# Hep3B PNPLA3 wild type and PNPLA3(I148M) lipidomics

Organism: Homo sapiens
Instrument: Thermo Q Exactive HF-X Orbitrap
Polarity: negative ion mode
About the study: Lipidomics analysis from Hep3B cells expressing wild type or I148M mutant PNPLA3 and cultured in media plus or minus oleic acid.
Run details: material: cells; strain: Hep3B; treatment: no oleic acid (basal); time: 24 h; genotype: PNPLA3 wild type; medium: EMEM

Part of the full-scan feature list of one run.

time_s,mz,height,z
1170,1063.8636,5.6e4,1
1170,1349.9468,5.2e4,1
1170,744.5977,4.7e4,-
1170,975.9075,3.9e4,1
1171,995.8761,1.7e5,1
1171,398.3720,3.9e4,-
1172,531.4081,4.5e4,-
1173,1294.1259,4.3e4,1
1173,685.5058,4.1e4,-
1174,1517.9619,5.2e4,1
1175,594.5913,8.4e4,-
1175,716.6161,4.0e4,-
1175,1475.9915,1.5e5,1
1175,713.4950,6.3e4,2
1176,1543.9766,5.6e4,1
1177,249.0284,1.1e5,-
1177,285.0315,5.3e4,-
1177,726.5025,5.3e4,2
1177,481.1619,4.1e4,-
1178,248.8893,2.3e5,-
1178,288.9364,5.5e4,-
1178,436.8765,5.4e4,-
1178,223.0281,4.2e4,-
1179,249.0358,1.8e5,-
1179,204.9700,1.5e5,-
1179,402.9846,1.3e5,-
1179,248.9359,8.7e4,-
1179,359.0706,8.0e4,-
1179,248.9928,6.0e4,-
1179,265.9506,4.8e4,-
1179,356.1441,4.8e4,-
1179,240.9281,4.4e4,-
1180,848.7712,3.6e5,1
1180,248.9480,2.7e5,-
1180,579.5722,1.6e5,-
1180,400.9090,1.5e5,-
1180,238.9315,1.4e5,-
1180,348.9539,1.2e5,-
1180,220.8772,9.8e4,-
1180,248.9404,9.5e4,-
1180,317.9512,8.7e4,-
1180,248.9842,7.9e4,-
1180,336.9416,6.1e4,-
1180,368.8893,5.6e4,-
1180,874.7872,5.0e4,1
1180,328.9803,4.3e4,-
1181,446.9055,2.5e5,-
1181,248.9751,2.4e5,-
1181,248.8853,2.3e5,-
1181,286.0267,2.2e5,-
1181,362.9411,1.5e5,-
1181,332.9218,1.4e5,-
1181,514.8927,1.3e5,-
1181,304.9138,8.0e4,-
1181,330.9934,6.8e4,-
1181,464.9550,6.8e4,-
1181,308.9159,6.7e4,-
1181,303.9135,4.9e4,-
1181,1481.0296,4.9e4,-
1181,266.9322,4.6e4,-
1181,372.9016,4.6e4,-
1181,396.9677,4.5e4,-
1181,285.9087,4.3e4,-
1181,328.9976,3.9e4,-
1182,385.9387,2.2e5,-
1182,306.9189,1.9e5,-
1182,374.9067,1.3e5,-
1182,468.8965,1.1e5,-
1182,247.8198,1.1e5,-
1182,248.9797,9.9e4,-
1182,214.3771,9.8e4,-
1182,430.0690,8.6e4,-
1182,207.0883,7.8e4,-
1182,404.9292,6.5e4,-
1182,430.9286,5.6e4,-
1182,1415.9937,5.6e4,1
1182,876.8009,5.4e4,1
1182,498.9173,4.1e4,-
1182,300.9018,4.0e4,-
1183,442.8941,9.3e4,-
1183,470.9719,9.3e4,-
1183,1443.0123,5.5e4,-
1183,472.9172,5.4e4,-
1183,376.9036,3.9e4,-
1183,540.9051,3.9e4,-
1183,582.8804,8.0e4,-
1183,401.9254,6.9e4,-
1183,457.0776,4.6e4,-
1183,674.9344,4.0e4,-
1184,588.8975,1.5e5,-
1184,538.9594,9.4e4,-
1184,604.8714,5.6e4,-
1184,488.8932,5.5e4,-
1184,297.0590,5.2e4,-
1184,1389.9777,5.1e4,1
1184,650.8681,4.9e4,-
1185,436.9493,8.1e4,-
1185,578.8687,6.4e4,-
1186,457.3883,5.5e4,-
1188,1294.1250,1.1e5,1
